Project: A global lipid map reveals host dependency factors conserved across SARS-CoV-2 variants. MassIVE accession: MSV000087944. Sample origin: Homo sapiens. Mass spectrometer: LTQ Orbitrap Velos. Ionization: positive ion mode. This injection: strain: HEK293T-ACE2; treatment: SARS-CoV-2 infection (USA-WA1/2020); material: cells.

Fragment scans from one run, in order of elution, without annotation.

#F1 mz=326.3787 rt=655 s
88.1211=29|105.1369=23|158.2086=92|183.0698=47|184.1678=29|201.1754=24|202.2134=25|216.2253=30|231.1890=25|251.2077=46|
268.0839=30|270.2984=22|282.0394=30|284.2529=52|295.3070=33|308.2674=333|309.3128=203|326.3801=1000

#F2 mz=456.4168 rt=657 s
130.0151=1000|175.0520=951|282.2334=433

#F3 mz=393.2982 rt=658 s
145.0443=40|149.9619=26|239.2651=28|259.2625=108|261.0807=45|280.8242=37|297.2242=47|305.2151=33|308.1122=45|323.2710=62|
327.3730=36|331.1967=41|333.2836=56|342.3234=34|365.3599=38|375.3628=304|376.3857=61|393.2954=1000

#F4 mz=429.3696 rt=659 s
184.2297=69|212.2243=54|263.1359=198|299.1257=54|308.2306=71|309.1637=103|311.2438=101|312.3783=47|338.3214=1000|341.1430=75|
369.0842=88|370.9456=71|388.2129=73|393.3656=159|394.3946=53|397.3568=44|411.1957=372|412.1516=116

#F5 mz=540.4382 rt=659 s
130.0411=78|212.1229=59|244.1554=279|258.1501=255|276.1766=655|336.3361=1000

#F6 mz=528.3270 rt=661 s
131.0168=289|197.0661=110|209.1014=1000|225.1060=332|251.0976=93|301.1438=240|329.1843=179|405.2489=526

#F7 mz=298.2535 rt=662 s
297.1487=8|297.2422=144|297.2780=9|298.0835=12|298.1603=53|298.1953=6|298.2541=1000|298.3073=20|298.3127=19|298.3480=9

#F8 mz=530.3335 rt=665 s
131.0273=1000|132.0367=638|197.0743=227|198.0849=312|209.1547=203|210.1404=258|225.1096=366|226.1168=444|227.1436=175|251.1115=206|
252.1352=425|253.1418=198|301.1634=222|302.1638=471|303.1957=359|330.1884=147|406.3066=361|407.2701=660

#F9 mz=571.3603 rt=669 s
105.0701=1000|269.7520=42|287.1450=109|364.0856=123|468.1467=108|524.1842=52

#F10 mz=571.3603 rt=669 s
259.3086=214|331.2354=79|357.3281=61|364.1347=881|371.3262=114|372.3029=118|405.4440=73|426.7934=62|428.2853=62|437.1365=224|
468.1727=1000|486.2822=61|494.4002=115|512.9531=71|553.4555=202|554.4431=220|562.8153=603|563.4214=78

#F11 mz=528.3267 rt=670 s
121.0405=84|130.9906=1000|197.0225=433|207.0666=131|209.0493=250|223.1754=122|225.0707=640|251.0720=562|287.1408=51|301.1083=702|
303.1296=56|327.1101=77|329.1571=187|355.2015=114|405.1824=676

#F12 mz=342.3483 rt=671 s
105.1335=932|133.1004=997|142.9537=995|144.9041=975|244.1222=887|250.0777=959|278.8385=914|321.9870=1000

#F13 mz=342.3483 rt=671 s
123.0477=98|133.1648=52|164.1689=76|194.1648=143|196.2478=41|209.1803=65|223.0333=49|267.2039=216|268.3165=77|272.2726=101|
282.2832=194|297.2258=114|298.8411=65|300.3144=125|307.3212=116|310.3186=813|324.3266=1000|333.9810=199

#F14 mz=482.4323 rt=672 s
130.0866=1000|175.1446=566|308.2957=544|482.4329=814

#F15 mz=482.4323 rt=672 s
130.0372=1000|175.0713=778|308.2797=474

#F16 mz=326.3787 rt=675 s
84.1113=53|153.0911=62|179.1619=50|194.2310=44|226.8172=81|242.2997=154|243.3027=1000|249.2321=77|256.2493=70|266.2993=46|
270.1918=44|276.2408=46|284.2794=135|291.3434=65|298.2186=88|308.2362=618|309.3323=288|310.0860=59

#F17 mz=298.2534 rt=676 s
285.3004=5|298.2545=1000

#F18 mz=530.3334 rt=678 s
130.9943=1000|131.9953=614|197.0508=250|198.0197=336|199.0492=127|208.0793=114|224.0704=99|225.0709=295|226.0731=492|227.0855=156|
251.0894=282|252.0813=478|253.1325=182|301.1274=210|302.1096=560|303.1102=403|406.2131=334|407.1871=582

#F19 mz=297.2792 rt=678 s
296.1457=14|296.2383=311|296.2907=8|297.1516=8|297.2163=7|297.2441=66|297.2797=1000|297.3292=13|297.3395=7

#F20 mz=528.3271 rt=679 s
121.0249=103|131.0205=1000|197.0486=478|207.0605=156|209.0703=100|223.0622=106|225.0997=560|251.1018=621|287.1234=56|301.1209=840|
302.9941=93|329.2420=128|355.2260=86|405.2423=652|433.3424=44

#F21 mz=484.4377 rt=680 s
130.0065=608|131.0002=241|131.9633=44|175.0314=443|176.0444=213|177.0649=48|308.2594=89|309.2401=220|310.2481=105|411.3257=1000

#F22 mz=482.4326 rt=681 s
130.0866=1000|175.1446=549|308.2958=565|482.4330=782

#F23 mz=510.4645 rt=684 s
336.3099=1000|437.3139=573

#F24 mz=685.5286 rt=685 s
227.1737=616|228.1827=356|255.2006=852|256.1472=205|283.1631=241|311.2174=388|430.0645=252|438.4949=185|570.6022=338|626.6869=226|
640.8025=232|646.5950=232|648.5282=737|649.6262=267|654.3863=173|664.3764=302|667.3118=1000|668.2971=292

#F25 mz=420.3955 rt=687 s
93.0371=49|100.1124=190|109.1025=42|131.0526=1000|215.1559=46|215.2332=48|220.0583=45|266.1850=42|283.2654=80|328.1996=48|
360.8933=43|392.2380=71

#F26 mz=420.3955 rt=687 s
130.9365=1000|171.1642=131|182.1107=112|253.2137=122|254.2523=236|272.3355=173|283.3275=104|321.1010=105|345.3452=213|346.3287=589|
364.2194=134|375.3000=79|376.4035=134|385.3020=127|392.2466=139|402.1921=344|403.1824=724|420.3971=159

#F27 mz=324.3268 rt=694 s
242.2487=107|324.3270=1000

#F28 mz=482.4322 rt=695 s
130.0866=1000|175.1447=550|308.2957=524|482.4329=759

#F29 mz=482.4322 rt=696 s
130.0016=1000|175.0579=783|308.2316=483|464.3455=43|465.3276=41|482.4381=88

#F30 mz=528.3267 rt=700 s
117.0032=130|131.0201=219|235.0717=1000

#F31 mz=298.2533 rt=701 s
95.0857=6|298.2540=1000

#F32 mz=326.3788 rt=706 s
116.0055=51|183.0078=83|194.1339=60|214.0428=51|218.9860=49|220.2142=41|236.2665=61|249.2112=58|265.0511=48|267.1416=78|
268.3110=76|270.2487=83|282.2511=54|291.2285=60|294.3177=47|308.1748=396|309.2549=231|326.3767=1000

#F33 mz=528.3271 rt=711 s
116.9983=137|130.9890=255|225.0638=47|235.0887=1000|311.0698=73|313.2350=85

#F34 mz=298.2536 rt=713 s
297.1514=7|297.2462=56|297.2792=90|297.3347=30|298.0804=8|298.1606=38|298.1937=6|298.2537=1000|298.2780=35|298.3104=266|
298.3413=12

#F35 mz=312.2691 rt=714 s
295.2908=7|312.2697=1000

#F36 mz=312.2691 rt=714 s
97.0793=150|125.1086=136|129.1611=137|136.1226=179|142.1033=163|183.9249=80|184.9573=136|221.1713=79|227.2675=123|228.2329=201|
241.2796=80|248.2707=71|249.3076=139|252.1109=92|265.2715=117|274.1400=76|277.3346=1000|294.3073=380

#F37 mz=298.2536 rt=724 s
297.2404=51|297.2793=12|297.3350=11|298.0751=12|298.1595=37|298.2538=906|298.3110=1000|298.3380=17|298.3706=8

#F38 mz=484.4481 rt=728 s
310.2884=138|411.3129=1000|452.4135=232

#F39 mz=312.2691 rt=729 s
311.2596=113|311.2937=44|311.3148=38|312.0852=9|312.1785=47|312.2695=1000|312.2979=56|312.3238=32|312.3625=37

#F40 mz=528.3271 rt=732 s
117.0445=60|130.9867=1000|147.0123=72|207.0537=64|208.9832=134|225.0231=112|235.0809=435|283.3072=133|290.1144=72

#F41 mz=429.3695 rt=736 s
123.0907=102|227.2164=118|239.1676=88|257.2332=102|271.1799=227|293.2810=98|299.2503=245|309.3115=153|318.9131=96|323.2185=98|
329.2867=92|341.1683=526|369.0833=132|369.9864=83|383.3813=157|397.4909=120|411.2838=1000|412.3693=338

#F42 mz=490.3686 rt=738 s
292.2515=80|322.3221=662|323.2950=1000|324.2719=214|325.2437=124|345.3340=81|354.2784=83|357.3755=98|360.3165=84|391.3005=300|
403.2125=108|408.2795=128|430.2176=83|432.3899=244|455.4758=78|472.4393=758|473.3770=255|481.9298=124

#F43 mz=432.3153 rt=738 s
132.0500=814|158.0857=133|264.1788=107|265.2071=96|283.2466=574|312.3055=98|347.2605=104|372.2950=122|373.9863=117|376.4307=109|
390.3280=137|396.0919=118|397.4133=117|398.2722=88|401.3347=116|414.3593=383|415.3282=1000|416.4884=100

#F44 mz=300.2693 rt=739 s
299.1671=9|299.2572=163|299.3154=11|300.0933=13|300.1460=291|300.1758=82|300.2417=21|300.2693=1000

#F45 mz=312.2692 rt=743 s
109.1296=112|115.1239=90|157.1383=111|160.8381=146|162.2017=57|186.1737=63|202.2524=79|221.2042=146|225.9248=93|228.2656=60|
230.0354=108|230.9798=91|238.2876=71|249.2536=100|266.1900=204|277.3401=201|294.2163=1000|295.3084=1000

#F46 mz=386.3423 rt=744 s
105.1246=100|117.0368=83|132.9967=106|145.1369=135|149.1677=86|155.0856=84|159.1733=135|160.1975=89|171.1677=96|173.1818=95|
187.1496=92|259.2598=106|304.2723=1000|315.2278=198|342.3107=754|367.4250=262|368.3035=328|369.2064=168

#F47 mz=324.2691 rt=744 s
323.2571=146|323.3069=13|324.0967=15|324.1768=45|324.2423=18|324.2693=1000|324.3271=52

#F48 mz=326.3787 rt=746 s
325.2729=129|326.1133=8|326.1915=53|326.2851=345|326.3446=50|326.3788=1000

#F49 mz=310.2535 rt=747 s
309.2415=36|309.3260=10|310.0720=11|310.1629=49|310.2542=1000|310.2799=15|310.3094=273|310.3418=10

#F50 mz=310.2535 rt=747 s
125.0790=60|156.1713=175|185.9500=83|191.1838=90|198.1684=55|214.2641=55|215.9968=55|226.2785=152|228.2457=121|236.7654=168|
240.2952=160|248.2050=54|250.0887=69|254.3127=95|265.3139=82|292.3143=511|293.2769=1000|293.9395=81

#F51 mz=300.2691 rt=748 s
299.1678=13|299.2582=133|299.3148=454|299.3450=6|300.0924=11|300.1439=290|300.1745=66|300.2341=8|300.2695=1000|300.3132=59

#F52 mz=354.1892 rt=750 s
103.0636=121|173.2206=71|175.1315=180|221.9416=142|227.9531=1000|230.1897=69|258.2063=72|271.2448=119|294.2314=70|297.1220=87|
308.3061=92|309.2950=187|316.3312=78|317.3626=77|322.0761=86|335.2929=199|336.2713=430|337.2618=433

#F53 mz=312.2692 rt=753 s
311.2280=6|311.2589=104|311.2948=594|312.0860=10|312.1779=56|312.2158=7|312.2350=6|312.2697=1000|312.2997=339|312.3255=29|
312.3646=29

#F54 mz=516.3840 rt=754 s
319.2599=161|347.3536=199|348.2581=167|349.3205=937|350.3081=268|401.2014=160|402.1805=305|429.3004=386|439.2767=197|443.3303=238|
452.2754=175|456.3348=167|466.3613=211|473.4959=627|484.2347=221|497.3159=449|498.3495=858|499.3249=1000

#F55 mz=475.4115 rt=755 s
171.0707=41|308.2257=324|309.1837=50|339.2295=83|345.2193=49|370.4141=141|371.2782=107|372.4025=50|417.2230=41|419.2571=70|
433.3846=43|439.2581=40|457.2617=114|458.2431=1000

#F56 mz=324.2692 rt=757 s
323.2570=121|323.3058=9|324.0984=8|324.1774=40|324.2417=19|324.2695=1000|324.3205=96

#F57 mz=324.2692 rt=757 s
123.1122=173|156.0593=185|167.1678=108|172.1752=91|185.2249=145|198.2063=263|214.1588=84|225.0284=154|226.1971=99|240.2921=187|
264.2895=97|265.9525=204|267.2868=222|268.2897=593|288.0269=147|293.1606=141|306.2544=1000|307.3308=835

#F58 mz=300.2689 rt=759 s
299.1677=7|299.2573=121|299.3119=15|300.0779=11|300.1443=293|300.1746=65|300.2693=1000|300.2949=8|300.3188=18|300.3310=8|
300.3514=5

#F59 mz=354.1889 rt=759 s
88.0267=1000|103.1195=66|175.1722=43|228.0916=126|309.3297=50|336.2591=191|337.3580=69

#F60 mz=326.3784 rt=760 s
325.2729=159|325.3313=8|326.1117=9|326.1914=60|326.2515=7|326.2851=528|326.3443=75|326.3786=1000

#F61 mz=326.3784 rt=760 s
126.1294=87|144.0630=149|156.0352=141|170.1885=62|183.1134=136|187.0871=101|202.0045=61|211.1074=98|231.8312=104|250.9517=91|
267.7305=143|268.9576=151|280.1101=98|281.2953=63|290.1756=225|294.6999=81|308.2128=1000|309.1708=341

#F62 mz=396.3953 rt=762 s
94.0894=297|101.8654=305|103.0886=292|109.1013=300|131.8753=276|134.9085=288|152.8618=313|163.7953=271|189.9568=269|255.2573=301|
283.1111=1000|313.8212=313|338.3387=498|338.7279=283|349.9478=314|356.1497=310|362.3474=312|389.2981=315

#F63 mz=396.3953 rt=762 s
130.9363=336|191.2171=134|272.1048=134|280.0722=138|282.0998=105|285.1165=109|299.9378=122|313.2001=135|325.3647=142|338.1765=216|
340.3251=134|354.1059=312|362.3991=146|368.4097=208|376.3029=240|377.3021=253|378.2804=1000|379.1992=871

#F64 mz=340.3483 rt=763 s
256.2644=363|257.2677=1000|258.2708=74|340.3492=506

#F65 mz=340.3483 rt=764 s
238.2939=440|239.2911=1000

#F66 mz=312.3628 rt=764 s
312.2705=202|312.3306=43|312.3633=1000|312.3911=13|312.4281=11

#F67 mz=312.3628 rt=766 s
311.2563=27|311.2943=9|312.1784=24|312.2696=653|312.3260=163|312.3625=1000|312.3900=13

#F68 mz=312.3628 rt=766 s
79.9281=202|127.0828=96|144.0742=81|150.1760=63|170.2088=128|183.1867=693|200.1666=136|235.2774=239|253.1074=104|254.0980=152|
266.1618=73|268.8603=200|276.2171=63|277.2685=465|280.2343=140|284.2570=414|294.3024=1000|295.2808=680

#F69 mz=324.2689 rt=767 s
323.2568=105|323.3087=6|323.3438=7|324.1009=12|324.1769=36|324.1948=12|324.2131=15|324.2370=12|324.2693=1000|324.3204=89

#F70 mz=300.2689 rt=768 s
299.1639=7|299.2572=99|300.0895=11|300.1463=320|300.1748=66|300.2695=1000|300.2948=9|300.3189=17

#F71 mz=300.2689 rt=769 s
97.1124=50|105.1048=66|167.9225=166|175.1426=78|198.9651=89|200.1453=75|210.9626=60|215.2522=54|223.0767=161|239.2114=94|
240.1658=101|244.2282=44|254.1511=129|255.3076=62|258.2489=162|264.1982=206|282.0161=871|283.1366=1000

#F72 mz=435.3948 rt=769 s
194.1207=64|208.2655=65|264.2032=780|310.3549=81|344.7904=40|346.2470=1000|353.3159=121

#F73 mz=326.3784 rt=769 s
325.2728=170|325.3279=5|326.1071=13|326.1910=67|326.2516=8|326.2849=681|326.3451=34|326.3788=1000

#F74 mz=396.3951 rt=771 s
154.9062=91|158.1182=1000|294.6935=97|338.3301=252|349.1216=91|365.2356=102|389.4683=105
